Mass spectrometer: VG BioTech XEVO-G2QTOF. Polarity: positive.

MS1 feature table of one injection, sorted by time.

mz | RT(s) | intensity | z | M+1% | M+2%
363.163 | 719 | 3.1e2 | - | - | -
236.144 | 719 | 4.1e2 | 1 | 25 | -
969.645 | 719 | 4.0e2 | 1 | 69 | 24
750.530 | 719 | 3.6e2 | - | - | -
504.803 | 719 | 3.3e2 | - | - | -
772.613 | 719 | 2.9e2 | - | - | -
153.135 | 719 | 4.4e2 | - | - | -
837.577 | 719 | 6.9e2 | 1 | 28 | -
925.614 | 719 | 6.2e2 | 1 | 54 | 22
882.589 | 719 | 5.2e2 | - | - | -
504.309 | 719 | 3.9e2 | - | - | -
573.403 | 719 | 3.2e2 | - | - | -
882.601 | 719 | 3.1e2 | - | - | -
705.477 | 720 | 4.1e2 | - | - | -
661.462 | 720 | 7.5e2 | - | - | -
367.188 | 720 | 4.4e2 | - | - | -
254.155 | 720 | 3.8e2 | - | - | -
596.515 | 720 | 3.3e2 | - | - | -
705.498 | 720 | 7.8e2 | - | - | -
365.175 | 720 | 4.1e2 | - | - | -
793.557 | 720 | 4.0e2 | - | - | -
728.594 | 720 | 3.2e2 | - | - | -
596.527 | 720 | 3.2e2 | - | - | -
925.623 | 720 | 7.2e2 | - | - | -
617.446 | 720 | 5.1e2 | - | - | -
351.190 | 720 | 4.7e2 | - | - | -
750.506 | 720 | 3.6e2 | - | - | -
706.488 | 720 | 3.5e2 | - | - | -
381.166 | 721 | 3.5e2 | - | - | -
969.661 | 721 | 3.4e2 | - | - | -
525.230 | 721 | 3.4e2 | - | - | -
661.484 | 721 | 4.4e2 | - | - | -
617.435 | 721 | 5.5e2 | - | - | -
662.478 | 721 | 3.5e2 | - | - | -
837.560 | 721 | 5.3e2 | - | - | -
349.177 | 721 | 4.6e2 | - | - | -
573.423 | 721 | 4.9e2 | - | - | -
793.543 | 721 | 7.7e2 | - | - | -
289.144 | 721 | 5.4e2 | - | - | -
202.180 | 722 | 4.1e2 | - | - | -
925.647 | 722 | 3.6e2 | - | - | -
837.589 | 722 | 3.2e2 | - | - | -
335.190 | 722 | 3.1e2 | - | - | -
661.477 | 722 | 4.3e2 | - | - | -
640.539 | 722 | 3.7e2 | 1 | 42 | -
596.508 | 722 | 3.2e2 | 1 | 40 | -
111.021 | 722 | 3.1e2 | - | - | -
617.440 | 722 | 5.7e2 | 1 | 46 | 28
353.205 | 722 | 4.7e2 | - | - | -
187.129 | 722 | 2.8e2 | - | - | -
236.964 | 722 | 3.6e2 | - | - | -
882.595 | 722 | 3.6e2 | - | - | -
365.170 | 723 | 3.9e2 | - | - | -
130.160 | 723 | 5.7e2 | - | - | -
349.180 | 723 | 6.0e2 | - | - | -
254.153 | 723 | 4.7e2 | - | - | -
529.383 | 723 | 4.3e2 | - | - | -
837.590 | 723 | 3.2e2 | - | - | -
224.170 | 723 | 7.5e2 | - | - | -
749.516 | 723 | 5.4e2 | 1 | 38 | -
837.565 | 723 | 3.8e2 | 1 | 39 | -
441.331 | 723 | 3.6e2 | - | - | -
399.196 | 723 | 3.1e2 | - | - | -
367.185 | 724 | 3.6e2 | - | - | -
236.142 | 724 | 4.1e2 | - | - | -
353.207 | 724 | 3.8e2 | - | - | -
245.118 | 724 | 7.8e2 | - | - | -
793.537 | 724 | 3.7e2 | 1 | 42 | -
529.384 | 724 | 3.1e2 | - | - | -
351.194 | 724 | 5.4e2 | - | - | -
525.239 | 724 | 3.4e2 | - | - | -
365.178 | 724 | 3.2e2 | - | - | -
187.126 | 724 | 4.2e2 | - | - | -
427.374 | 724 | 5.7e2 | - | - | -
485.367 | 724 | 2.9e2 | - | - | -
363.162 | 724 | 2.8e2 | - | - | -
338.339 | 724 | 5.3e2 | - | - | -
349.176 | 725 | 6.0e2 | - | - | -
749.511 | 725 | 4.2e2 | - | - | -
236.145 | 725 | 3.9e2 | - | - | -
112.087 | 725 | 3.6e2 | - | - | -
793.550 | 725 | 3.3e2 | - | - | -
565.150 | 725 | 3.0e2 | - | - | -
234.961 | 725 | 4.5e2 | - | - | -
354.410 | 725 | 3.2e2 | - | - | -
367.187 | 725 | 5.1e2 | - | - | -
233.078 | 725 | 3.3e2 | - | - | -
200.164 | 725 | 3.0e2 | - | - | -
428.380 | 725 | 4.7e2 | - | - | -
472.443 | 726 | 3.8e2 | - | - | -
351.186 | 726 | 3.7e2 | - | - | -
335.195 | 726 | 3.5e2 | - | - | -
365.174 | 726 | 4.1e2 | - | - | -
236.963 | 726 | 4.7e2 | - | - | -
354.416 | 726 | 2.9e2 | - | - | -
202.180 | 726 | 4.1e2 | - | - | -
289.143 | 726 | 6.7e2 | - | - | -
171.151 | 726 | 5.5e2 | - | - | -
338.344 | 726 | 4.5e2 | - | - | -
136.020 | 726 | 3.6e2 | - | - | -
185.117 | 726 | 3.4e2 | - | - | -
231.097 | 726 | 2.9e2 | - | - | -
146.977 | 726 | 2.8e2 | - | - | -
254.151 | 727 | 3.5e2 | - | - | -
200.164 | 727 | 3.1e2 | - | - | -
365.169 | 727 | 4.8e2 | - | - | -
187.126 | 727 | 2.8e2 | - | - | -
171.148 | 727 | 5.8e2 | - | - | -
472.428 | 727 | 3.9e2 | - | - | -
427.391 | 728 | 3.7e2 | - | - | -
354.405 | 728 | 2.9e2 | - | - | -
351.189 | 728 | 4.2e2 | - | - | -
254.153 | 728 | 3.5e2 | - | - | -
233.080 | 728 | 2.9e2 | - | - | -
367.185 | 728 | 3.8e2 | - | - | -
351.196 | 728 | 3.7e2 | - | - | -
207.159 | 729 | 3.0e2 | - | - | -
234.964 | 729 | 5.3e2 | - | - | -
289.143 | 729 | 5.0e2 | - | - | -
335.199 | 729 | 5.5e2 | - | - | -
381.166 | 730 | 4.1e2 | - | - | -
130.155 | 730 | 3.3e2 | - | - | -
202.178 | 730 | 3.8e2 | - | - | -
273.168 | 730 | 3.1e2 | - | - | -
236.964 | 730 | 5.9e2 | - | - | -
367.188 | 730 | 4.2e2 | - | - | -
363.155 | 730 | 2.9e2 | - | - | -
465.323 | 731 | 7.0e2 | - | - | -
427.375 | 731 | 7.0e2 | - | - | -
254.157 | 731 | 3.0e2 | - | - | -
353.208 | 731 | 3.9e2 | - | - | -
365.171 | 731 | 3.0e2 | - | - | -
289.139 | 731 | 4.9e2 | - | - | -
234.964 | 732 | 5.4e2 | - | - | -
465.331 | 732 | 7.6e2 | - | - | -
349.182 | 732 | 5.9e2 | - | - | -
351.193 | 733 | 5.3e2 | - | - | -
104.108 | 733 | 4.5e2 | - | - | -
254.153 | 733 | 4.8e2 | 1 | 26 | -
236.138 | 733 | 3.7e2 | - | - | -
367.182 | 733 | 5.0e2 | - | - | -
354.410 | 733 | 3.7e2 | - | - | -
187.125 | 733 | 3.2e2 | - | - | -
351.187 | 733 | 3.9e2 | - | - | -
240.159 | 733 | 3.1e2 | - | - | -
367.190 | 733 | 5.1e2 | - | - | -
112.089 | 734 | 2.9e2 | - | - | -
349.177 | 734 | 7.3e2 | 1 | 15 | -
365.174 | 734 | 3.7e2 | - | - | -
245.116 | 734 | 7.5e2 | 1 | 24 | -
231.099 | 734 | 3.0e2 | - | - | -
112.087 | 735 | 3.6e2 | - | - | -
153.136 | 735 | 4.5e2 | - | - | -
170.095 | 735 | 3.4e2 | - | - | -
202.184 | 735 | 3.1e2 | - | - | -
236.963 | 735 | 7.0e2 | - | - | -
289.143 | 735 | 6.0e2 | - | - | -
171.146 | 735 | 5.3e2 | - | - | -
254.155 | 736 | 4.0e2 | - | - | -
338.345 | 736 | 3.1e2 | 1 | 29 | -
365.176 | 736 | 2.9e2 | 1 | 24 | -
234.965 | 736 | 5.3e2 | - | - | -
236.960 | 736 | 5.1e2 | - | - | -
236.143 | 736 | 3.1e2 | - | - | -
353.209 | 736 | 3.0e2 | - | - | -
565.146 | 736 | 3.0e2 | - | - | -
234.962 | 737 | 5.1e2 | - | - | -
254.149 | 737 | 3.1e2 | - | - | -
363.163 | 737 | 3.1e2 | - | - | -
349.186 | 737 | 3.1e2 | - | - | -
351.195 | 737 | 4.3e2 | - | - | -
399.196 | 737 | 3.8e2 | - | - | -
100.076 | 737 | 3.1e2 | - | - | -
381.163 | 737 | 2.9e2 | - | - | -
354.410 | 737 | 3.2e2 | - | - | -
254.153 | 738 | 5.5e2 | - | - | -
367.183 | 738 | 4.0e2 | - | - | -
335.203 | 738 | 4.1e2 | - | - | -
353.204 | 738 | 3.5e2 | - | - | -
338.339 | 738 | 3.2e2 | - | - | -
525.230 | 738 | 3.2e2 | - | - | -
335.198 | 738 | 5.6e2 | - | - | -
187.128 | 738 | 3.1e2 | - | - | -
354.410 | 738 | 4.6e2 | - | - | -
171.153 | 738 | 4.0e2 | - | - | -
236.144 | 739 | 3.6e2 | - | - | -
236.961 | 739 | 5.6e2 | - | - | -
338.346 | 739 | 3.6e2 | - | - | -
202.181 | 739 | 4.4e2 | - | - | -
231.098 | 739 | 3.2e2 | - | - | -
353.209 | 740 | 2.9e2 | - | - | -
289.140 | 740 | 6.0e2 | - | - | -
130.157 | 740 | 5.5e2 | - | - | -
365.173 | 740 | 5.0e2 | - | - | -
367.180 | 740 | 3.7e2 | - | - | -
363.154 | 740 | 3.0e2 | - | - | -
367.193 | 741 | 3.7e2 | - | - | -
354.405 | 741 | 3.0e2 | - | - | -
335.191 | 741 | 3.6e2 | - | - | -
349.177 | 741 | 5.9e2 | - | - | -
399.192 | 741 | 2.8e2 | - | - | -
171.146 | 741 | 6.1e2 | - | - | -
351.192 | 742 | 5.4e2 | - | - | -
367.195 | 742 | 3.4e2 | - | - | -
245.115 | 742 | 7.5e2 | - | - | -
367.182 | 742 | 4.6e2 | - | - | -
240.159 | 742 | 3.0e2 | - | - | -
353.204 | 742 | 2.9e2 | - | - | -
146.977 | 743 | 3.7e2 | - | - | -
111.021 | 743 | 3.1e2 | - | - | -
254.150 | 743 | 3.3e2 | - | - | -
207.161 | 743 | 3.2e2 | - | - | -
245.121 | 743 | 3.7e2 | - | - | -
365.174 | 743 | 3.9e2 | - | - | -
338.340 | 743 | 3.8e2 | - | - | -
351.198 | 743 | 3.8e2 | - | - | -
234.965 | 744 | 6.3e2 | - | - | -
289.140 | 744 | 4.9e2 | - | - | -
558.091 | 744 | 3.1e2 | - | - | -
153.141 | 744 | 5.8e2 | - | - | -
171.149 | 744 | 6.5e2 | - | - | -
367.186 | 744 | 4.2e2 | - | - | -
366.373 | 744 | 4.7e2 | - | - | -
235.182 | 744 | 3.4e2 | - | - | -
202.177 | 744 | 3.3e2 | - | - | -
245.112 | 745 | 7.2e2 | - | - | -
558.091 | 745 | 4.0e2 | - | - | -
335.199 | 745 | 6.2e2 | - | - | -
349.183 | 745 | 4.7e2 | - | - | -
171.146 | 745 | 3.7e2 | - | - | -
236.146 | 745 | 2.9e2 | - | - | -
558.098 | 746 | 7.1e2 | - | - | -
335.191 | 746 | 4.9e2 | 1 | 20 | -
354.406 | 746 | 3.2e2 | - | - | -
366.367 | 746 | 3.0e2 | - | - | -
353.208 | 746 | 3.5e2 | - | - | -
202.180 | 746 | 4.5e2 | 1 | 19 | -
537.161 | 746 | 3.5e2 | - | - | -
536.169 | 746 | 6.9e2 | - | - | -
254.155 | 746 | 5.0e2 | - | - | -
366.372 | 746 | 3.7e2 | - | - | -
559.092 | 746 | 7.7e2 | - | - | -
569.365 | 746 | 5.8e2 | - | - | -
100.075 | 746 | 3.0e2 | - | - | -
365.177 | 747 | 4.3e2 | - | - | -
363.154 | 747 | 2.9e2 | - | - | -
536.164 | 747 | 6.6e2 | - | - | -
569.356 | 747 | 3.4e2 | - | - | -
254.152 | 747 | 3.7e2 | - | - | -
354.411 | 747 | 3.4e2 | - | - | -
240.158 | 747 | 3.1e2 | - | - | -
560.093 | 748 | 3.1e2 | 1 | 39 | -
245.118 | 749 | 6.8e2 | - | - | -
349.173 | 750 | 4.4e2 | - | - | -
365.172 | 750 | 3.3e2 | - | - | -
236.144 | 750 | 4.3e2 | - | - | -
289.146 | 750 | 3.7e2 | - | - | -
236.962 | 750 | 5.5e2 | - | - | -
202.176 | 750 | 3.4e2 | - | - | -
171.149 | 751 | 6.3e2 | - | - | -
335.197 | 751 | 5.2e2 | - | - | -
363.155 | 751 | 3.2e2 | - | - | -
349.178 | 751 | 5.7e2 | - | - | -
351.199 | 752 | 3.0e2 | - | - | -
234.964 | 752 | 6.8e2 | - | - | -
351.189 | 752 | 3.7e2 | - | - | -
354.406 | 752 | 2.9e2 | - | - | -
111.020 | 752 | 2.9e2 | - | - | -
367.192 | 752 | 3.1e2 | - | - | -
557.083 | 752 | 3.6e2 | - | - | -
231.098 | 752 | 3.1e2 | - | - | -
236.962 | 753 | 6.5e2 | - | - | -
202.179 | 753 | 5.7e2 | - | - | -
100.075 | 753 | 2.9e2 | - | - | -
289.140 | 753 | 5.3e2 | - | - | -
349.183 | 753 | 4.6e2 | - | - | -
202.181 | 753 | 4.0e2 | - | - | -
351.194 | 753 | 5.8e2 | - | - | -
240.157 | 753 | 3.0e2 | - | - | -
254.153 | 754 | 3.9e2 | - | - | -
354.409 | 754 | 3.2e2 | - | - | -
367.192 | 754 | 3.0e2 | - | - | -
124.088 | 754 | 5.8e2 | - | - | -
236.966 | 754 | 4.6e2 | - | - | -
335.204 | 754 | 4.3e2 | - | - | -
240.162 | 754 | 3.1e2 | - | - | -
289.144 | 755 | 6.5e2 | - | - | -
182.190 | 755 | 3.4e2 | - | - | -
202.178 | 755 | 5.9e2 | 1 | 20 | -
367.186 | 755 | 4.3e2 | - | - | -
335.201 | 755 | 5.3e2 | - | - | -
236.967 | 755 | 5.0e2 | - | - | -
200.164 | 755 | 3.5e2 | - | - | -
254.154 | 756 | 6.3e2 | - | - | -
236.958 | 756 | 5.3e2 | - | - | -
240.158 | 756 | 4.1e2 | - | - | -
349.177 | 756 | 5.3e2 | - | - | -
335.195 | 756 | 4.6e2 | - | - | -
365.172 | 756 | 3.2e2 | - | - | -
351.194 | 756 | 4.5e2 | - | - | -
367.190 | 757 | 4.3e2 | - | - | -
565.146 | 757 | 2.9e2 | - | - | -
236.964 | 757 | 5.8e2 | - | - | -
234.960 | 757 | 4.1e2 | - | - | -
111.090 | 757 | 3.0e2 | - | - | -
365.166 | 757 | 3.6e2 | - | - | -
240.159 | 758 | 3.9e2 | - | - | -
171.149 | 758 | 6.2e2 | - | - | -
289.140 | 758 | 4.3e2 | - | - | -
349.181 | 758 | 4.0e2 | - | - | -
182.191 | 758 | 2.9e2 | - | - | -
111.091 | 759 | 3.5e2 | - | - | -
335.191 | 759 | 3.3e2 | - | - | -
351.194 | 759 | 4.8e2 | - | - | -
236.141 | 759 | 5.4e2 | - | - | -
236.964 | 759 | 5.6e2 | - | - | -
112.087 | 760 | 7.4e2 | - | - | -
202.182 | 760 | 5.5e2 | - | - | -
367.187 | 760 | 3.6e2 | - | - | -
170.096 | 760 | 3.2e2 | - | - | -
240.162 | 760 | 3.0e2 | - | - | -
202.179 | 760 | 6.4e2 | - | - | -
236.146 | 760 | 3.8e2 | - | - | -
130.160 | 760 | 4.1e2 | - | - | -
349.181 | 760 | 5.2e2 | - | - | -
111.091 | 760 | 3.8e2 | - | - | -
234.964 | 760 | 7.1e2 | - | - | -
289.143 | 761 | 4.2e2 | - | - | -
351.194 | 761 | 3.9e2 | - | - | -
335.199 | 761 | 4.7e2 | - | - | -
367.189 | 761 | 4.0e2 | - | - | -
100.073 | 761 | 3.2e2 | - | - | -
289.138 | 761 | 5.2e2 | - | - | -
236.142 | 761 | 3.4e2 | - | - | -
233.080 | 761 | 3.1e2 | 1 | 24 | -
335.197 | 761 | 5.4e2 | - | - | -
146.983 | 762 | 5.0e2 | - | - | -
240.159 | 762 | 2.9e2 | - | - | -
353.209 | 762 | 3.5e2 | - | - | -
367.178 | 762 | 3.4e2 | - | - | -
351.186 | 762 | 4.6e2 | - | - | -
367.195 | 762 | 3.6e2 | - | - | -
143.127 | 762 | 3.0e2 | - | - | -
129.109 | 762 | 3.5e2 | - | - | -
236.139 | 762 | 3.0e2 | - | - | -
381.168 | 763 | 3.1e2 | - | - | -
565.147 | 763 | 3.0e2 | - | - | -
367.183 | 763 | 3.0e2 | - | - | -
289.141 | 763 | 6.1e2 | - | - | -
143.124 | 763 | 3.9e2 | - | - | -
254.152 | 763 | 3.0e2 | - | - | -
245.122 | 764 | 3.4e2 | - | - | -
143.122 | 764 | 3.2e2 | - | - | -
349.177 | 764 | 4.9e2 | - | - | -
351.186 | 764 | 3.4e2 | - | - | -
111.019 | 765 | 2.9e2 | - | - | -
236.962 | 765 | 6.3e2 | - | - | -
245.115 | 765 | 7.6e2 | - | - | -
349.174 | 765 | 5.4e2 | - | - | -
171.148 | 766 | 5.7e2 | - | - | -
236.965 | 766 | 4.2e2 | - | - | -
335.197 | 766 | 5.5e2 | - | - | -
102.128 | 766 | 4.4e2 | - | - | -
363.155 | 766 | 2.9e2 | - | - | -
146.980 | 766 | 6.4e2 | - | - | -
286.912 | 766 | 4.8e2 | - | - | -
571.214 | 766 | 3.0e2 | - | - | -
441.117 | 766 | 6.9e2 | - | - | -
438.047 | 766 | 6.2e2 | - | - | -
118.086 | 766 | 3.5e2 | - | - | -
337.090 | 767 | 7.3e2 | - | - | -
91.008 | 767 | 7.2e2 | - | - | -
411.097 | 767 | 7.0e2 | - | - | -
99.512 | 767 | 6.7e2 | - | - | -
180.004 | 767 | 6.0e2 | - | - | -
341.896 | 767 | 5.7e2 | - | - | -
116.070 | 767 | 4.6e2 | - | - | -
221.992 | 767 | 4.1e2 | - | - | -
94.545 | 767 | 4.1e2 | - | - | -
158.081 | 767 | 3.9e2 | - | - | -
393.038 | 767 | 3.9e2 | - | - | -
158.117 | 767 | 3.7e2 | - | - | -
127.968 | 767 | 3.4e2 | - | - | -
453.223 | 767 | 3.2e2 | - | - | -
92.003 | 767 | 3.0e2 | - | - | -
382.925 | 767 | 6.6e2 | - | - | -
203.563 | 767 | 5.7e2 | - | - | -
249.125 | 767 | 4.1e2 | - | - | -
399.039 | 767 | 3.5e2 | - | - | -
132.137 | 767 | 3.2e2 | - | - | -
121.065 | 767 | 3.2e2 | - | - | -
145.049 | 767 | 5.3e2 | - | - | -
409.180 | 767 | 4.4e2 | - | - | -
200.130 | 767 | 2.9e2 | - | - | -
447.045 | 767 | 6.8e2 | 1 | 31 | 20
282.993 | 767 | 5.4e2 | - | - | -
399.044 | 767 | 7.2e2 | - | - | -
110.008 | 767 | 6.3e2 | - | - | -
236.989 | 767 | 5.3e2 | - | - | -
290.060 | 767 | 4.5e2 | - | - | -
